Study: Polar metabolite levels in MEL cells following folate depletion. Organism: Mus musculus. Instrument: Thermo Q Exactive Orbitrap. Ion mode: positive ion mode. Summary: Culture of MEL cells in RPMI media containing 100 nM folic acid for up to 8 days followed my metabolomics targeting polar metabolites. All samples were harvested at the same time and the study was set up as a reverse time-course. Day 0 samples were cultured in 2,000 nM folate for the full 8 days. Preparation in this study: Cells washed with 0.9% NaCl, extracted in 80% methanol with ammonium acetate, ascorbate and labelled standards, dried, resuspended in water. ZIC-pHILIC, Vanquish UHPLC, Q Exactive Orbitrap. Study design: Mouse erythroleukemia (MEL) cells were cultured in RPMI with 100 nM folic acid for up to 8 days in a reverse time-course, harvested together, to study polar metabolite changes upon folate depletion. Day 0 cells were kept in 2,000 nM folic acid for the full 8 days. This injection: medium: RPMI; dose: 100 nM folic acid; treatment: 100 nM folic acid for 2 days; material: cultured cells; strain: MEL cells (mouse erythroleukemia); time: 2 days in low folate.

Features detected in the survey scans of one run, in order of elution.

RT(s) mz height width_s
564 330.263 7.8e4 7
565 507.126 3.7e5 10
565 528.069 1.1e5 11
566 377.087 7.8e5 25
566 147.124 7.4e5 18
566 394.078 6.8e5 11
566 126.022 6.8e5 14
566 147.017 4.7e5 14
566 130.089 2.8e5 16
566 657.137 2.5e5 14
566 389.177 2.4e5 12
566 342.139 2.1e5 7
566 393.082 1.8e5 11
566 112.051 1.8e5 11
566 252.107 1.7e5 7
566 146.253 1.6e5 9
566 398.016 1.5e5 14
566 393.290 1.4e5 9
566 482.405 1.1e5 7
566 456.063 1.0e5 7
566 309.129 9.6e4 7
566 389.011 8.7e4 11
566 331.094 8.6e4 7
566 451.157 8.5e4 7
566 344.207 8.3e4 7
566 404.112 8.2e4 7
566 405.118 8.0e4 7
566 362.075 7.9e4 9
567 399.013 3.5e5 20
567 373.037 3.0e5 14
567 351.055 2.4e5 15
568 323.144 9.0e5 9
568 368.082 8.7e5 17
568 255.016 8.1e5 15
568 113.023 7.1e5 25
568 276.998 6.3e5 16
568 382.042 6.2e5 17
568 222.097 5.3e5 20
568 237.006 4.8e5 16
568 551.073 4.3e5 23
568 495.101 4.2e5 11
568 360.150 4.0e5 14
568 365.105 3.4e5 9
568 344.065 2.9e5 11
568 232.043 2.9e5 16
568 743.083 2.6e5 14
568 553.062 2.4e5 16
568 115.039 2.3e5 14
568 344.052 2.3e5 11
568 279.686 1.8e5 7
568 167.154 1.6e5 11
568 436.061 1.6e5 7
568 297.039 1.5e5 16
568 350.121 1.2e5 7
568 423.110 1.2e5 9
568 323.017 1.2e5 7
568 395.027 1.1e5 7
568 413.038 1.1e5 7
568 365.012 1.0e5 11
568 350.020 8.5e4 9
568 278.086 8.2e4 7
568 407.121 8.0e4 7
568 313.175 7.8e4 7
568 290.134 7.4e4 7
568 261.108 7.0e4 5
569 266.087 3.6e5 16
569 435.020 2.1e5 18
570 133.065 7.7e5 14
570 233.076 7.5e5 14
570 492.113 6.4e5 17
570 117.037 5.9e5 14
570 133.068 5.2e5 11
570 177.032 4.9e5 11
570 483.109 4.9e5 10
570 568.053 4.7e5 25
570 133.102 3.6e5 11
570 284.530 3.4e5 11
570 231.097 3.2e5 16
570 255.058 2.9e5 12
570 364.055 2.1e5 16
570 405.143 1.7e5 11
570 566.042 1.7e5 14
570 545.091 1.6e5 9
570 317.078 1.6e5 9
570 304.114 1.6e5 11
570 118.038 1.3e5 9
570 325.112 1.0e5 7
570 375.539 8.7e4 11
570 442.088 8.5e4 11
570 395.081 8.3e4 11
570 252.144 7.8e4 14
570 311.124 7.7e4 14
570 412.041 7.4e4 7
570 352.058 7.3e4 7
570 279.118 7.1e4 7
570 336.064 6.9e4 7
570 468.390 6.6e4 5
572 365.129 3.4e5 8
572 456.209 1.1e5 9
572 347.039 9.5e4 9
573 190.071 5.6e5 11
573 207.061 4.0e5 27
573 361.171 3.1e5 11
573 70.029 2.3e5 11
573 412.138 1.7e5 11
573 362.186 1.4e5 11
573 523.071 1.2e5 23
573 419.188 1.1e5 9
573 396.027 9.6e4 11
573 285.069 9.5e4 9
573 326.096 7.9e4 5
573 403.093 7.3e4 7
575 360.060 8.1e5 25
575 111.008 4.3e5 18
575 133.009 1.9e5 9
575 98.024 1.7e5 11
575 335.102 1.3e5 11
575 115.123 1.2e5 11
575 450.104 1.2e5 9
575 297.107 8.8e4 9
575 393.023 7.7e4 11
575 405.993 7.1e4 5
575 332.077 6.6e4 5
576 263.087 3.2e5 10
577 308.272 4.3e5 9
577 308.125 3.9e5 14
577 308.051 3.2e5 9
577 376.039 2.2e5 9
577 430.064 1.9e5 12
577 391.193 1.5e5 8
577 306.075 1.2e5 9
577 363.061 1.0e5 16
579 291.640 6.8e5 21
579 482.107 4.3e5 12
579 291.064 3.6e5 12
579 288.092 1.8e5 5
579 506.092 1.2e5 7
579 266.122 1.1e5 9
579 370.005 1.1e5 9
581 326.108 2.9e5 11
582 162.076 9.3e5 14
582 77.022 6.9e5 14
582 76.020 6.5e5 14
582 245.059 5.0e5 9
582 290.080 4.2e5 8
582 250.093 3.4e5 10
582 299.100 3.4e5 15
582 282.081 2.8e5 5
582 391.181 2.3e5 11
582 546.202 2.1e5 17
582 310.613 2.0e5 7
582 333.176 1.8e5 12
582 346.037 1.3e5 5
583 522.070 5.6e5 9
584 637.156 8.2e5 7
584 307.946 5.8e5 12
584 508.110 4.5e5 10
584 256.013 2.7e5 9
585 308.240 2.1e5 9
586 110.057 5.5e5 14
586 88.076 4.2e5 14
586 523.146 3.9e5 11
586 382.087 3.9e5 7
586 309.128 3.5e5 11
586 519.178 2.4e5 15
586 398.052 1.8e5 5
586 393.290 1.8e5 7
586 300.092 1.7e5 7
587 362.039 3.8e5 8
587 493.090 1.9e5 11
587 345.077 8.5e4 32
588 86.096 8.5e5 7
588 368.090 6.4e5 20
588 91.743 2.4e5 11
588 494.159 1.8e5 8
591 148.121 5.9e5 18
591 263.054 5.1e5 23
591 421.110 4.3e5 7
591 369.073 4.1e5 9
591 80.973 3.7e5 9
591 514.142 3.3e5 11
591 348.051 2.5e5 5
592 351.032 8.2e4 9
593 227.034 7.4e5 14
593 480.113 6.8e5 8
593 85.048 6.3e5 16
593 516.126 6.2e5 11
593 395.161 5.9e5 17
593 85.028 5.6e5 38
593 71.073 3.8e5 14
593 420.318 2.2e5 7
594 470.144 1.1e5 22
594 297.588 9.6e4 11
594 294.579 6.8e4 11
594 420.071 6.6e4 25
595 446.068 8.0e5 17
595 263.049 6.0e5 6
595 264.047 5.8e5 18
595 276.573 3.6e5 7
595 317.082 3.5e5 9
